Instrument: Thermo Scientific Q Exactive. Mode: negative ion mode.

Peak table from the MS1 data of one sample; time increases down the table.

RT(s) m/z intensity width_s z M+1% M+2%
1071 240.973 3.9e5 6 - - -
1071 99.038 3.2e5 7 - - -
1071 502.957 3.0e5 3 - - -
1071 404.979 2.7e5 7 - - -
1071 294.961 7.8e5 6 - - -
1071 197.049 5.7e5 3 - - -
1071 158.970 5.1e5 10 - - -
1071 696.932 4.7e5 3 - - -
1071 213.086 4.1e5 4 - - -
1071 460.965 2.6e5 2 - - -
1071 478.912 2.4e5 3 - - -
1071 428.959 2.3e5 2 - - -
1071 222.916 1.2e6 2 - - -
1071 276.950 9.1e5 10 - - -
1071 442.935 7.2e5 4 - - -
1071 156.929 7.1e5 2 - - -
1071 180.038 4.3e5 3 - - -
1071 114.980 4.1e5 9 - - -
1071 532.925 3.3e5 4 - - -
1071 265.075 3.2e5 3 - - -
1071 144.024 2.9e5 4 - - -
1071 98.975 2.8e5 2 - - -
1071 474.941 2.8e5 4 - - -
1071 225.994 2.7e5 2 - - -
1071 159.992 2.7e5 5 - - -
1071 180.932 2.7e5 3 - - -
1071 183.014 2.6e5 13 - - -
1071 648.928 2.5e5 3 - - -
1072 368.977 1.3e6 8 - - -
1072 223.123 6.4e5 4 - - -
1072 466.954 6.3e5 6 - - -
1072 120.017 4.1e5 3 - - -
1072 592.946 3.4e5 3 - - -
1072 305.188 3.3e5 3 - - -
1072 236.065 2.3e5 3 - - -
1072 566.923 2.1e5 4 - - -
1072 157.065 2.1e5 5 - - -
1072 298.932 1.5e6 10 1 5 9
1072 166.984 6.4e5 4 - - -
1072 73.029 5.0e5 11 - - -
1072 329.988 3.7e5 9 - - -
1072 227.005 3.6e5 3 - - -
1072 396.909 3.2e5 4 - - -
1072 402.917 2.8e5 6 - - -
1072 222.895 2.1e5 4 - - -
1072 450.980 8.9e5 9 1 16 -
1072 302.948 7.4e5 7 - - -
1072 510.943 2.8e5 6 - - -
1072 314.906 2.3e5 7 - - -
1072 157.067 2.2e5 6 - - -
1072 646.934 2.1e5 3 - - -
1073 157.055 4.5e5 5 - - -
1073 156.005 3.2e5 7 - - -
1073 264.953 2.5e5 7 - - -
1073 494.970 2.4e5 3 - - -
1073 75.009 8.8e5 12 - - -
1073 384.951 8.5e5 7 - - -
1073 196.994 4.0e5 4 - - -
1073 159.965 2.4e5 4 - - -
1073 135.045 2.4e5 7 - - -
1073 428.941 2.1e5 2 - - -
1073 412.967 2.1e5 4 - - -
1073 162.940 4.5e5 3 - - -
1073 450.923 2.9e5 6 - - -
1073 263.959 2.1e5 6 - - -
1073 220.945 7.5e5 6 - - -
1073 352.946 6.6e5 7 - - -
1073 368.919 3.9e5 6 - - -
1073 136.991 2.0e5 8 - - -
1074 286.974 1.7e6 7 - - -
1074 116.929 5.6e5 2 - - -
1074 154.947 2.9e5 5 - - -
1074 232.979 2.8e5 6 - - -
1074 101.981 6.7e5 4 - - -
1074 223.129 2.9e5 3 - - -
1074 95.980 2.8e5 5 - - -
1074 389.291 1.0e6 21 - - -
1074 230.076 4.1e5 4 - - -
1074 417.322 3.5e5 10 - - -
1074 286.917 3.3e5 6 - - -
1074 195.051 2.9e5 5 - - -
1075 200.955 6.6e5 10 - - -
1075 156.001 6.4e5 8 - - -
1075 258.987 5.3e5 6 - - -
1075 247.985 4.5e5 8 - - -
1075 304.940 3.6e5 6 - - -
1075 320.914 2.4e5 5 - - -
1075 157.087 2.3e5 7 - - -
1075 248.986 2.0e5 7 - - -
1075 172.958 1.1e6 5 - - -
1075 105.038 4.5e5 13 - - -
1075 179.976 2.8e5 7 - - -
1075 106.041 1.1e6 1 - - -
1075 157.123 3.6e5 10 - - -
1075 96.940 3.3e5 5 - - -
1075 134.048 2.6e5 8 - - -
1076 126.905 1.6e6 5 - - -
1076 116.929 1.0e6 3 - - -
1076 75.009 9.3e5 3 - - -
1076 261.979 2.8e5 7 - - -
1076 158.939 2.7e5 4 - - -
1076 391.108 2.5e5 7 - - -
1076 194.906 3.5e5 3 - - -
1077 217.003 7.8e5 7 1 10 -
1077 390.295 3.2e5 9 - - -
1077 143.071 2.6e5 8 - - -
1077 265.057 2.5e5 2 - - -
1077 310.935 2.5e5 5 - - -
1077 270.003 2.4e5 6 - - -
1077 228.932 2.1e5 4 - - -
1077 176.984 1.5e6 7 - - -
1077 194.947 9.9e5 8 - - -
1077 131.083 9.3e5 7 - - -
1077 105.989 7.2e5 4 - - -
1077 309.105 7.0e5 4 - - -
1077 100.986 6.0e5 6 - - -
1077 112.986 4.4e5 5 - - -
1077 119.017 1.1e6 1 - - -
1077 130.087 1.0e6 1 - - -
1077 141.082 8.4e5 1 - - -
1077 255.108 7.8e5 3 - - -
1077 270.943 6.5e5 6 - - -
1077 86.000 5.0e5 6 - - -
1077 98.974 3.3e5 9 - - -
1077 299.006 2.1e5 6 - - -
